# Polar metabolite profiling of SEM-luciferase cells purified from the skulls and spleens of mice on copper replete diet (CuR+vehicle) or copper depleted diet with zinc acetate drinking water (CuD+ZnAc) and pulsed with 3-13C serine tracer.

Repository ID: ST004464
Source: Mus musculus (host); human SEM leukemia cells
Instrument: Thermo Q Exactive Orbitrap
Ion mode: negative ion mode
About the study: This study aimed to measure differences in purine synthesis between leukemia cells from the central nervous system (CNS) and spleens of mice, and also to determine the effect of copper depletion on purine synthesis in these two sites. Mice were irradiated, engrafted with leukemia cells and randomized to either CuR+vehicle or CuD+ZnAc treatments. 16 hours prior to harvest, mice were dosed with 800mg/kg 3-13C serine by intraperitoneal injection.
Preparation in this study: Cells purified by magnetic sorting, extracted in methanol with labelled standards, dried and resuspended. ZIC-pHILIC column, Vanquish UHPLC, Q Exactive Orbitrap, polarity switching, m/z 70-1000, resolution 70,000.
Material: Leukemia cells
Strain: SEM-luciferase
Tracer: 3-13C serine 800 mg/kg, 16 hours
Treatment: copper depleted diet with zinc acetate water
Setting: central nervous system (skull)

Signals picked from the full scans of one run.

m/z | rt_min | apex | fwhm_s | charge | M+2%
209.010 | 13.63 | 1.6e5 | 29 | - | -
433.064 | 13.63 | 1.3e5 | 80 | - | -
217.072 | 13.63 | 9.8e4 | 56 | - | -
449.058 | 13.63 | 9.7e4 | 20 | - | -
227.020 | 13.65 | 4.3e5 | 14 | - | -
331.032 | 13.65 | 3.5e5 | 91 | - | -
342.033 | 13.65 | 2.5e5 | 12 | - | -
533.079 | 13.65 | 1.6e5 | 16 | - | -
273.062 | 13.65 | 1.3e5 | 14 | - | -
275.041 | 13.67 | 1.1e6 | 16 | 1 | -
479.069 | 13.67 | 2.8e5 | 28 | - | -
321.048 | 13.67 | 2.6e5 | 27 | - | -
239.141 | 13.67 | 1.2e5 | 53 | - | -
386.009 | 13.67 | 1.1e5 | 15 | - | -
260.993 | 13.67 | 1.0e5 | 62 | - | -
278.999 | 13.67 | 9.7e4 | 43 | - | -
201.114 | 13.67 | 9.6e4 | 53 | - | -
199.025 | 13.67 | 9.5e4 | 30 | - | -
110.036 | 13.69 | 9.0e4 | 26 | - | -
291.073 | 13.73 | 9.8e4 | 16 | - | -
100.012 | 13.73 | 8.7e4 | 75 | - | -
334.999 | 13.79 | 8.6e4 | 67 | - | -
145.099 | 13.80 | 1.9e6 | 22 | 1 | -
175.033 | 13.80 | 2.0e5 | 52 | - | -
154.004 | 13.80 | 1.3e5 | 26 | - | -
91.030 | 13.80 | 9.8e4 | 8 | - | -
183.030 | 13.80 | 9.1e4 | 21 | - | -
171.988 | 13.82 | 1.2e5 | 98 | - | -
287.041 | 13.82 | 8.8e4 | 14 | - | -
273.026 | 13.84 | 3.1e5 | 35 | - | -
153.113 | 13.84 | 3.1e5 | 16 | - | -
288.950 | 13.84 | 2.1e5 | 127 | - | -
209.976 | 13.84 | 8.7e4 | 94 | - | -
125.900 | 13.86 | 2.5e5 | 7 | - | -
185.091 | 13.86 | 8.9e4 | 14 | - | -
175.019 | 13.88 | 1.8e5 | 21 | - | -
203.089 | 13.88 | 9.2e4 | 16 | - | -
162.020 | 13.90 | 9.0e4 | 46 | - | -
382.966 | 13.92 | 1.8e5 | 39 | - | -
271.010 | 13.92 | 1.6e5 | 22 | - | -
